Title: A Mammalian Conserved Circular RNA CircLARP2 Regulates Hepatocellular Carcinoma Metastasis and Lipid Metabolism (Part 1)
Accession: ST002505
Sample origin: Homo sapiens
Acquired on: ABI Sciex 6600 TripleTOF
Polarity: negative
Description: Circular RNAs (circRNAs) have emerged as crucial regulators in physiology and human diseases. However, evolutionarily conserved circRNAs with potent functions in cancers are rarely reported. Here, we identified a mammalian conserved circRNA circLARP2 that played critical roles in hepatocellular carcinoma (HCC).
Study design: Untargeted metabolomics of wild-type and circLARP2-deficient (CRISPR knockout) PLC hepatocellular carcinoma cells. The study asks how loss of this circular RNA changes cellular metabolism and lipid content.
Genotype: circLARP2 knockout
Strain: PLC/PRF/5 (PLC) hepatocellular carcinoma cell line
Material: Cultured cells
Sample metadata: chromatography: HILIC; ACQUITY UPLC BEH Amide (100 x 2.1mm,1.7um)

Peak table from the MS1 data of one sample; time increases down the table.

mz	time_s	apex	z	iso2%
158.009	350	1.6e3	-	-
701.416	350	1.5e3	1	-
246.096	350	1.3e3	-	-
241.096	350	1.3e3	-	-
295.106	350	1.2e3	-	-
171.038	351	6.8e3	-	-
244.096	351	2.6e3	-	-
406.181	351	2.2e3	-	-
363.076	351	1.4e3	-	-
339.141	351	1.3e3	-	-
154.062	352	8.6e3	-	-
232.093	352	3.1e3	-	-
213.018	352	2.9e3	-	-
726.384	352	2.2e3	-	-
361.169	352	2.1e3	-	-
439.093	352	1.3e3	-	-
331.160	352	1.1e3	-	-
190.038	352	9.4e2	-	-
245.094	352	7.4e3	-	-
279.099	352	6.5e3	1	-
140.031	352	3.3e3	-	-
372.188	352	3.1e3	-	-
73.799	352	1.5e3	-	-
196.060	352	1.4e3	-	-
176.008	352	1.3e3	-	-
137.035	352	1.2e3	-	-
357.138	352	9.5e2	-	-
162.078	353	6.4e3	1	-
382.073	353	4.7e3	1	16
241.118	353	2.8e3	-	-
281.110	353	2.7e3	-	-
216.098	353	1.5e3	-	-
345.109	353	1.2e3	-	-
491.233	353	9.4e2	-	-
1178.585	354	1.8e3	1	-
203.104	354	1.2e3	-	-
130.088	354	1.0e3	-	-
447.208	354	7.2e3	1	-
460.167	354	4.4e3	1	-
1047.074	354	3.4e3	-	-
341.108	354	3.0e3	1	-
358.160	354	2.6e3	1	-
1047.559	354	1.8e3	-	-
295.099	354	1.5e3	-	-
1046.560	354	1.2e3	-	-
255.111	354	1.2e3	-	-
1046.818	355	3.2e3	2	-
161.056	355	1.3e3	-	-
215.114	356	1.7e3	-	-
246.105	356	1.1e3	-	-
787.395	357	3.4e3	1	8
336.091	357	2.4e3	-	-
420.107	357	1.1e3	-	-
220.082	357	1.1e3	-	-
382.132	357	9.6e2	-	-
445.132	358	4.3e3	1	5
102.056	358	4.3e3	-	-
76.970	358	3.1e3	-	-
131.036	358	2.2e3	-	-
456.130	358	1.2e3	-	-
228.063	358	9.2e2	-	-
197.055	359	1.4e3	-	-
327.168	360	2.9e3	1	-
171.076	360	2.2e3	-	-
333.060	360	3.1e3	-	-
305.077	361	3.0e3	-	-
227.068	361	1.5e3	-	-
248.971	361	1.1e3	-	-
465.167	362	9.9e2	-	-
548.254	363	5.2e3	-	-
145.062	363	6.6e3	1	-
286.101	363	3.1e3	1	-
121.030	363	1.8e3	-	-
191.067	363	1.4e3	-	-
230.038	363	1.1e3	-	-
194.050	363	1.0e3	-	-
265.084	364	4.0e3	1	-
544.275	364	1.3e3	-	-
332.088	364	1.3e3	-	-
249.016	364	1.1e3	-	-
127.051	365	1.6e3	-	-
615.310	365	1.1e3	-	-
316.111	365	1.0e3	-	-
540.315	365	9.6e2	-	-
418.181	366	5.6e3	-	-
175.072	366	4.0e3	1	-
302.097	366	1.2e3	-	-
189.012	366	1.9e3	-	-
275.057	366	1.4e3	-	-
377.084	367	2.0e3	-	-
404.101	367	1.9e3	1	-
983.516	367	1.2e3	1	-
446.150	368	5.2e3	-	-
333.060	368	3.3e3	-	-
460.167	368	2.8e3	-	-
404.109	368	2.2e3	1	-
228.062	368	1.6e3	-	-
203.103	368	1.6e3	-	-
341.107	368	1.2e3	-	-
573.116	368	1.1e3	1	-
726.383	368	1.0e3	-	-
487.178	369	5.4e3	-	-
548.184	369	3.9e3	1	-
377.131	369	3.5e3	-	-
479.118	369	2.8e3	-	-
443.142	369	2.8e3	-	-
447.210	369	2.4e3	-	-
299.069	369	2.4e3	-	-
418.109	369	2.4e3	-	-
562.198	369	2.2e3	1	-
547.178	369	9.5e2	-	-
447.204	369	2.5e3	-	-
404.165	369	1.9e3	-	-
308.096	369	1.4e3	-	-
343.125	369	1.3e3	-	-
267.068	369	1.1e3	-	-
188.104	369	1.0e3	-	-
269.087	370	1.5e3	-	-
272.086	371	7.8e3	1	-
258.070	371	7.7e3	-	-
291.062	371	4.2e3	-	-
260.092	371	1.5e3	-	-
152.996	372	8.2e3	-	-
376.153	372	3.5e3	-	-
450.091	372	2.8e3	1	-
201.088	372	2.0e3	-	-
384.152	372	1.5e3	-	-
402.163	372	1.4e3	-	-
253.007	372	1.3e3	-	-
329.148	372	1.2e3	-	-
292.071	372	1.2e3	-	-
386.242	372	1.1e3	-	-
214.050	372	1.0e3	-	-
437.167	372	9.7e2	-	-
499.184	372	4.9e3	-	-
573.221	372	4.7e3	1	-
442.122	372	3.1e3	-	-
398.118	372	2.9e3	-	-
151.051	372	2.8e3	-	-
203.050	372	2.6e3	-	-
185.023	372	2.3e3	-	-
454.126	372	2.1e3	1	-
319.090	372	2.0e3	-	-
229.028	372	1.7e3	-	-
405.160	372	1.3e3	-	-
832.309	372	9.8e2	-	-
388.147	373	7.6e3	-	-
226.048	373	4.3e3	-	-
213.051	373	3.9e3	-	-
331.126	373	3.1e3	-	-
187.108	373	3.1e3	-	-
421.142	373	2.8e3	1	-
504.144	373	2.8e3	1	-
168.044	373	2.4e3	-	-
213.021	373	2.4e3	-	-
707.195	373	1.9e3	-	-
369.105	373	1.9e3	-	-
444.211	373	1.6e3	-	-
330.097	373	1.5e3	-	-
241.325	373	1.5e3	-	-
112.040	373	1.5e3	-	-
62.964	373	1.4e3	-	-
328.150	373	1.3e3	-	-
241.094	373	1.2e3	-	-
353.100	373	1.2e3	-	-
288.067	373	1.2e3	-	-
230.020	373	1.1e3	-	-
402.117	373	9.8e2	-	-
365.005	373	9.4e2	-	-
99.045	374	5.7e3	1	-
318.094	374	3.4e3	-	-
344.110	374	2.7e3	1	-
526.125	374	2.5e3	1	75
285.086	374	1.7e3	-	-
257.045	374	1.2e3	-	-
369.174	374	1.1e3	-	-
232.094	374	1.0e3	-	-
410.101	374	8.1e3	-	-
314.130	374	1.3e3	-	-
289.103	375	6.4e3	-	-
384.184	375	3.6e3	-	-
170.045	375	1.6e3	-	-
192.991	375	9.4e2	-	-
355.198	376	2.2e3	-	-
418.060	376	1.4e3	-	-
430.229	376	1.3e3	-	-
311.084	376	9.6e2	-	-
169.062	376	7.8e3	-	-
213.052	376	5.3e3	-	-
139.051	376	3.7e3	-	-
151.053	376	2.9e3	-	-
229.030	376	2.5e3	-	-
125.072	376	1.8e3	-	-
399.196	376	1.1e3	-	-
311.089	376	1.0e3	-	-
248.976	376	9.4e2	-	-
408.132	377	3.9e3	-	-
201.051	377	2.5e3	-	-
715.356	377	1.7e3	1	-
307.086	377	1.1e3	-	-
